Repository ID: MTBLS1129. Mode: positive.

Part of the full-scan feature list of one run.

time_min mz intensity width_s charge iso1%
2.63 508.266 2.2e3 2 2 69
2.63 499.280 2.1e3 1 - -
2.64 587.585 7.8e3 2 - -
2.64 470.272 5.8e3 2 - -
2.64 404.487 4.6e3 2 2 38
2.64 404.735 3.7e3 2 2 25
2.64 450.590 2.9e3 3 3 71
2.64 733.842 2.5e3 2 2 69
2.64 702.386 2.5e3 3 - -
2.64 575.096 2.2e3 2 - -
2.64 587.332 6.6e3 2 2 77
2.64 470.069 4.3e3 2 - -
2.64 470.470 3.5e3 2 - -
2.64 370.673 3.4e3 3 - -
2.64 496.755 2.7e3 2 2 50
2.64 666.396 2.7e3 2 1 43
2.64 588.086 2.5e3 2 - -
2.64 492.275 2.4e3 2 - -
2.64 520.323 2.1e3 1 - -
2.64 518.307 2.0e3 3 - -
2.65 279.092 5.9e3 5 - -
2.65 513.743 4.4e3 3 2 50
2.65 333.701 3.8e3 2 - -
2.65 342.834 3.1e3 2 3 52
2.65 190.089 2.7e3 1 - -
2.65 615.089 2.5e3 2 2 92
2.65 538.974 2.3e3 2 3 107
2.65 615.340 3.8e3 2 - -
2.65 624.833 2.7e3 2 2 61
2.65 419.752 2.3e3 2 2 56
2.65 762.384 2.3e3 2 3 77
2.65 505.763 2.3e3 2 - -
2.66 392.198 6.0e3 2 - -
2.66 395.217 5.9e3 3 2 45
2.66 522.260 5.2e3 2 3 68
2.66 308.187 2.9e3 3 2 43
2.66 362.242 2.5e3 2 - -
2.66 432.219 2.3e3 2 - -
2.67 371.226 7.9e3 2 - -
2.67 391.948 7.6e3 3 2 46
2.67 325.207 4.1e3 1 3 50
2.67 593.908 3.3e3 2 - -
2.67 519.768 5.9e3 2 2 61
2.67 398.732 3.7e3 2 2 53
2.67 271.920 3.2e3 3 - -
2.67 487.303 3.0e3 3 2 62
2.67 415.729 2.8e3 2 - -
2.67 593.707 2.2e3 2 - -
2.68 594.105 2.6e3 2 - -
2.68 239.969 8.3e3 5 - -
2.68 647.941 4.1e3 3 - -
2.68 397.475 4.1e3 3 - -
2.68 648.143 3.6e3 3 - -
2.68 540.295 3.1e3 2 - -
2.68 540.122 2.9e3 3 3 82
2.68 648.343 2.6e3 3 - -
2.68 647.740 2.5e3 2 - -
2.68 565.645 2.3e3 3 3 85
2.68 577.803 2.2e3 2 2 102
2.69 580.258 7.7e3 2 - -
2.69 397.229 4.9e3 2 2 39
2.69 377.146 4.3e3 2 - -
2.69 529.633 3.7e3 2 - -
2.69 578.060 3.0e3 3 2 36
2.69 325.150 4.7e3 2 2 35
2.69 649.282 3.7e3 2 2 70
2.69 336.194 3.4e3 2 - -
2.69 325.399 3.3e3 2 - -
2.69 543.615 2.7e3 2 3 106
2.70 546.294 3.7e3 4 2 60
2.70 445.842 2.7e3 2 - -
2.70 683.016 2.3e3 2 3 90
2.70 554.032 3.2e3 2 - -
2.70 553.783 2.8e3 2 2 79
2.71 330.205 4.2e3 3 - -
2.71 207.124 2.2e3 2 - -
2.71 239.966 8.6e3 11 - -
2.71 437.865 7.9e3 2 3 71
2.71 328.899 2.6e3 3 - -
2.71 328.651 2.5e3 2 - -
2.71 572.657 2.3e3 3 - -
2.72 169.046 6.9e3 183 - -
2.72 668.852 4.0e3 2 2 45
2.72 668.603 3.4e3 2 2 95
2.72 403.730 3.3e3 3 - -
2.72 537.969 2.1e3 3 3 79
2.73 471.756 5.0e3 2 - -
2.73 471.505 4.8e3 2 2 61
2.73 628.340 4.6e3 2 3 97
2.73 551.630 4.1e3 3 3 101
2.73 218.974 2.6e3 16 - -
2.73 516.309 2.4e3 2 2 58
2.73 430.268 3.5e3 2 2 46
2.73 578.804 3.2e3 2 2 94
2.73 534.887 2.0e3 2 - -
2.74 505.933 4.2e3 2 3 123
2.74 395.709 2.6e3 3 2 37
2.74 540.552 2.8e3 5 2 76
2.74 540.801 2.7e3 4 - -
2.74 637.312 2.6e3 2 3 103
